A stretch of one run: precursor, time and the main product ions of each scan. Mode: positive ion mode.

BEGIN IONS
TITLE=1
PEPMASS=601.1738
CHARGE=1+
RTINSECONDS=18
51.0547 3
79.0088 4
96.9218 48
109.0178 4
112.8960 5
154.9690 5
164.9310 5
174.8962 10
196.8784 35
198.8771 9
212.8510 5
222.8880 6
240.0209 5
365.1074 6
382.9840 9
462.4366 4
527.1593 15
601.1757 100
END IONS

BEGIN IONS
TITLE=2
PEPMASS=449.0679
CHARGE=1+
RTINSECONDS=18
78.9559 9
106.9506 11
107.9665 4
120.9666 17
126.8906 4
150.9771 5
162.9772 48
166.9622 5
192.9880 6
196.8777 6
201.2484 4
204.9877 7
212.8504 4
222.9981 25
250.9826 10
264.9957 4
268.9908 10
283.0198 100
329.0139 31
365.1060 55
381.0798 45
END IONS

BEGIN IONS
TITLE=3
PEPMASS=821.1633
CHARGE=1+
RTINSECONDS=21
172.9522 2
196.9525 6
201.0078 2
214.9632 17
226.9626 1
232.9741 2
238.9634 2
244.9740 3
256.9732 1
261.0285 2
268.9725 2
279.0403 3
298.9843 6
310.0174 1
316.9949 8
321.0514 2
359.0056 100
377.0161 10
419.0266 24
419.0800 2
479.0465 36
483.1015 2
END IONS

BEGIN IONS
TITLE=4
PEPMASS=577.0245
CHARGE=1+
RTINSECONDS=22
136.9319 2
172.9530 2
196.9515 6
201.0065 1
214.9630 18
226.9632 3
232.9739 4
238.9632 3
243.0181 2
244.9743 2
256.9743 3
261.0290 1
268.9739 2
298.9839 7
316.9954 9
320.9864 2
334.9964 1
359.0056 100
377.0155 11
419.0266 20
437.0392 2
479.0463 24
END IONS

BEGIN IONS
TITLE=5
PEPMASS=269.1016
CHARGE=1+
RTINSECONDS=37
83.0493 13
85.0286 39
107.0490 5
109.0286 5
125.0600 9
141.0547 7
149.0596 4
153.0548 61
154.0259 6
167.0704 65
169.0497 100
170.0576 35
172.9524 11
177.0548 6
187.0396 13
191.0341 39
191.0706 7
193.0861 4
209.0899 9
219.0656 28
251.0895 7
269.0992 50
END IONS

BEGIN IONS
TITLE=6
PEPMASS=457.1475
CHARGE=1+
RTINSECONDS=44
79.0769 2
172.9525 6
199.0642 12
217.0741 17
219.8993 3
224.9807 2
245.0700 9
255.9020 3
265.9884 3
270.2281 3
279.0302 19
282.9722 3
297.0381 100
315.0437 36
318.8007 3
336.8401 3
337.2739 3
END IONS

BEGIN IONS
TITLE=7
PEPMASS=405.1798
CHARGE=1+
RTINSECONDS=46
75.0681 2
84.9600 3
199.0641 33
217.0752 50
227.0604 16
235.0855 8
245.0701 100
251.9051 3
263.0800 12
274.0206 3
341.1630 5
343.1374 5
359.1755 13
END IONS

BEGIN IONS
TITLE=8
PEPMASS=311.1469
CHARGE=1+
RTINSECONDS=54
70.0656 12
100.1294 7
286.3301 7
311.1470 100
END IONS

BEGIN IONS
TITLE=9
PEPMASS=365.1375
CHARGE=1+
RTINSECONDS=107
50.9991 3
187.1647 4
243.0999 4
319.1187 4
347.1681 36
365.1363 100
END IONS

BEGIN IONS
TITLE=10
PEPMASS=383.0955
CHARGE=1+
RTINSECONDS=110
50.0501 3
58.8918 3
67.0044 3
97.0284 5
143.0706 5
359.3254 4
383.0936 100
END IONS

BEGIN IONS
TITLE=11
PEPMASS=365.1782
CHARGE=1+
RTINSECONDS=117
50.9139 2
190.7884 2
347.1682 100
365.1791 96
END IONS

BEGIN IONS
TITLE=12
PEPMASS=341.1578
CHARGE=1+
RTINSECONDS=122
69.0340 11
81.0755 5
81.9306 5
89.0598 13
99.0925 6
103.0392 14
115.0392 8
168.1954 7
206.0570 9
209.0808 7
209.8402 6
221.0816 20
236.0677 7
281.1093 10
281.1365 12
293.1033 7
313.2166 6
323.1493 10
341.1570 100
END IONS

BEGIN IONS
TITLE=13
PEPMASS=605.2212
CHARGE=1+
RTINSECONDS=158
70.0657 12
95.9605 6
107.0491 8
181.0495 21
394.8249 7
605.2203 100
END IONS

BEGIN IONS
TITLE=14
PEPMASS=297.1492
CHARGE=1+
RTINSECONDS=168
81.0702 15
99.0806 55
107.0492 15
131.0485 7
133.0648 25
149.0598 9
153.0910 9
195.0798 8
197.0597 9
199.0759 33
209.0954 7
211.0758 48
213.0911 20
219.0808 9
223.0757 32
225.0916 9
237.0913 100
250.0977 7
251.1069 10
261.1262 10
279.1380 83
297.1472 78
END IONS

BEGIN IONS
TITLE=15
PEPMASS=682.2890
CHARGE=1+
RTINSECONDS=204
79.0546 4
81.0338 8
81.0701 2
83.0494 4
91.0543 3
93.0700 3
95.0491 3
95.0856 2
97.0649 2
105.0700 3
119.0492 6
131.0854 3
145.0287 4
147.0441 16
151.0757 2
175.0390 9
177.0550 9
179.0703 12
207.0655 35
221.0812 100
403.1404 3
623.2105 4
END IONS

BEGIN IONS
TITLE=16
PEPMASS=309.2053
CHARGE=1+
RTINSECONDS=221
71.0496 7
93.0700 5
95.0855 5
99.0443 14
99.0805 4
105.0336 7
107.0857 4
109.0650 6
119.0858 4
123.0807 6
127.1119 9
135.0809 4
137.0962 5
155.1071 5
163.1119 8
193.1223 5
205.1226 25
223.1334 20
229.0291 5
273.1854 7
291.1954 22
309.2034 100
END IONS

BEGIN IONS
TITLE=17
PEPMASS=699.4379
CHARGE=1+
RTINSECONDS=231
55.0548 2
67.0547 3
79.0545 5
81.0338 9
81.0701 3
83.0494 5
89.0599 3
91.0542 2
93.0699 3
95.0492 3
105.0699 3
117.0699 2
131.0856 3
229.0749 10
247.0860 6
269.1062 13
287.1166 3
333.1740 9
351.1849 13
369.1954 100
387.2057 35
410.2209 3
END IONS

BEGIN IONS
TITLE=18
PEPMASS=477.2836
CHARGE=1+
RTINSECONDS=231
67.0547 56
71.0496 95
83.0494 50
93.0702 64
95.0856 44
99.0443 87
107.0859 45
109.1015 63
121.0649 51
123.0806 42
125.0965 100
133.1014 74
135.0808 46
137.0590 41
147.0804 43
149.0959 44
151.1118 52
161.0965 44
165.0910 46
183.1010 43
419.2428 61
459.2738 61
END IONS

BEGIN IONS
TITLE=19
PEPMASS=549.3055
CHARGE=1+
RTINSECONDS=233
55.0546 19
79.0548 18
81.0339 19
83.0491 21
89.0598 30
105.9135 16
123.0419 21
161.0602 17
209.1165 21
233.1151 31
335.1841 31
342.9457 19
396.3091 22
485.9283 19
549.2997 100
END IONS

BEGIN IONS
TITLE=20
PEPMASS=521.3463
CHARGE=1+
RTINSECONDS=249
59.0497 73
67.0546 56
71.0496 42
81.0702 66
83.0493 84
95.0858 83
105.0701 81
107.0853 83
109.0648 54
109.1008 52
117.0699 49
119.0848 43
123.0420 50
123.0804 50
125.0961 100
131.0856 51
133.1012 56
143.1067 43
145.1008 51
155.1075 42
181.1220 44
321.2039 49
END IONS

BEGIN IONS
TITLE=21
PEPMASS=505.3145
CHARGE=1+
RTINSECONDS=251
71.0495 6
81.0702 13
93.0700 9
95.0858 10
105.0700 6
107.0857 13
109.1013 11
111.0805 6
119.0857 15
121.1012 9
124.0757 6
125.0963 11
127.1114 9
131.0860 7
133.1013 7
137.0958 6
145.1018 8
155.1068 11
163.1124 8
193.1580 6
398.4190 6
505.3161 100
END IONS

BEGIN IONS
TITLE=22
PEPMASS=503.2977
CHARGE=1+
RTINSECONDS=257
70.9473 36
81.0702 74
83.0491 38
93.0702 55
95.0490 48
95.0859 54
107.0856 87
109.0647 80
109.1016 100
121.1010 60
125.0959 54
127.1122 83
131.0856 47
133.1015 74
137.0967 41
163.1121 57
403.2333 100
445.2934 59
END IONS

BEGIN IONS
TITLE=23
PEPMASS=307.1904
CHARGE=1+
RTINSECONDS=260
71.0860 23
81.0703 12
93.0699 12
95.0855 14
99.0805 20
105.0337 31
105.0700 20
107.0853 9
123.0806 47
137.0961 10
149.0600 100
151.0756 29
151.1114 8
165.0915 30
191.1069 43
205.1221 10
207.1016 10
243.1746 9
261.1846 16
271.1692 11
289.1806 57
307.1888 80
END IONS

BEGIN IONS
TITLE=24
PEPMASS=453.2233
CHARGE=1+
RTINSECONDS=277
79.0545 34
81.0702 2
109.1013 2
125.0961 2
135.1171 3
149.0362 5
149.0599 6
161.0364 100
179.0466 4
217.0991 16
221.0576 3
227.1280 2
233.0786 2
235.1096 3
239.0683 5
273.1614 7
277.1210 3
295.1308 2
333.1821 3
337.1424 3
381.0939 2
393.2034 2
END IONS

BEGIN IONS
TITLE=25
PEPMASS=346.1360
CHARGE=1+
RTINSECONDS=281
56.9654 18
85.0286 2
136.9213 10
154.9324 24
172.9430 100
190.9536 98
195.9587 4
208.9645 5
213.9696 3
243.1632 3
261.1744 3
305.1127 1
323.1204 16
341.1311 65
END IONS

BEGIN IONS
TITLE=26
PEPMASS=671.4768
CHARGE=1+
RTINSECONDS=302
65.9444 3
82.0737 3
227.1283 6
243.2540 3
270.2347 3
319.1946 4
337.2060 10
355.2163 94
357.1488 7
373.2265 100
391.2366 8
396.2434 9
671.4838 17
END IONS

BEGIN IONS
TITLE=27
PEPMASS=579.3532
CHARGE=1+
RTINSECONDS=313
51.0811 4
69.0704 6
86.0604 7
89.0601 11
95.0493 7
95.0859 9
109.1012 9
114.0773 6
119.0858 8
125.0959 6
163.1115 9
191.1060 6
227.1272 11
335.2214 13
371.7559 6
471.7181 7
536.4109 8
579.3519 100
END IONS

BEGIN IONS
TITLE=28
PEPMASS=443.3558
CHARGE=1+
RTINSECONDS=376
57.0706 59
69.0706 53
71.0861 54
81.0703 76
83.0859 56
85.1017 43
95.0859 93
97.1016 55
105.0704 37
107.0860 33
109.1016 76
111.1173 37
119.0861 33
121.1016 68
133.1017 52
135.1173 52
137.1329 34
145.1019 36
147.1180 40
211.0612 33
407.3335 63
425.3448 100
END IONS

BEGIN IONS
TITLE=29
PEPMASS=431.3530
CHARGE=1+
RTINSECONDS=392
57.0704 25
69.0704 23
71.0861 36
81.0703 100
93.0699 19
95.0858 48
97.1014 18
107.0861 28
109.1011 32
111.0805 16
111.1171 17
121.1014 23
133.1010 20
135.1171 51
145.1019 19
149.1331 18
163.1488 31
177.1641 17
275.2740 52
367.3369 22
385.3475 29
413.3407 43
END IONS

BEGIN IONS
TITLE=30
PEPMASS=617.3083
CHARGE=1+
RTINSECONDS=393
64.9617 5
167.0683 25
177.0294 20
179.0685 42
195.0625 16
259.0352 33
263.7878 6
269.1369 59
275.0301 18
282.0278 6
287.1024 7
315.0974 58
319.1884 8
331.0908 14
333.1071 9
348.2282 7
389.1714 19
445.0826 6
515.2416 8
543.2310 8
561.2438 6
617.3076 100
END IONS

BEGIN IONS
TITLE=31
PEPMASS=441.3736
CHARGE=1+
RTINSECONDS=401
69.0704 38
81.0702 49
83.0858 30
93.0701 24
95.0857 100
107.0857 37
109.1013 78
119.0855 38
121.1012 54
123.1169 54
133.1017 39
135.1168 40
137.1330 27
147.1170 24
149.1326 40
159.1171 35
173.1324 26
175.1480 29
189.1633 27
231.2109 30
405.3511 43
423.3625 37
END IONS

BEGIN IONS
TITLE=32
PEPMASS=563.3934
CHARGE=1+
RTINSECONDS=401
57.0705 2
71.0861 1
93.0702 1
95.0860 1
124.0497 21
165.0890 22
187.1245 1
207.1018 14
207.1358 100
208.1390 1
249.1462 13
251.1260 18
266.1487 4
267.1572 17
298.1402 2
337.2351 5
395.2409 2
420.3256 1
431.4847 1
457.4970 1
563.3875 5
END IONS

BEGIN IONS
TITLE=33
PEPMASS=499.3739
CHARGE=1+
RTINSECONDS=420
57.0703 7
160.9244 5
165.0170 5
183.0300 7
211.0240 13
257.0294 48
353.3748 6
459.3268 28
499.3779 100
END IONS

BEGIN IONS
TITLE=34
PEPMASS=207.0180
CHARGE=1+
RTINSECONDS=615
84.9459 1
102.9564 1
115.9642 100
116.9720 5
133.9747 43
138.9801 2
142.9751 2
156.9908 7
165.9911 8
184.0017 16
207.0177 1
END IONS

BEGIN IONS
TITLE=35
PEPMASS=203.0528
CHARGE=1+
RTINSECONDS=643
98.9171 7
166.1523 7
203.0526 100
END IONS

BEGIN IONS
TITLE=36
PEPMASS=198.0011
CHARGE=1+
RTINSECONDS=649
150.8390 6
156.9749 6
174.9851 100
198.0012 45
END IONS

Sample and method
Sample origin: Homo sapiens
Mass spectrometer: Q Exactive
Study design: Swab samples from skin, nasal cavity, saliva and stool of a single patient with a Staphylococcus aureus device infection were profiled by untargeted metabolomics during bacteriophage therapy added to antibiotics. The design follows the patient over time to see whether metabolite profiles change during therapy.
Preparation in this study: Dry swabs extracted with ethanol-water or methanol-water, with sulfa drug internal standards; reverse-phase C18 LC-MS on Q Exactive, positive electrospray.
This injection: time: day 8; extract: methanol-water (4:1); method: C18 reverse phase, positive ESI, Q Exactive; material: saliva swab; clinical group: Staphylococcus aureus device infection; treatment: bacteriophage therapy with antibiotics
Title: Bacteriophage
Tags: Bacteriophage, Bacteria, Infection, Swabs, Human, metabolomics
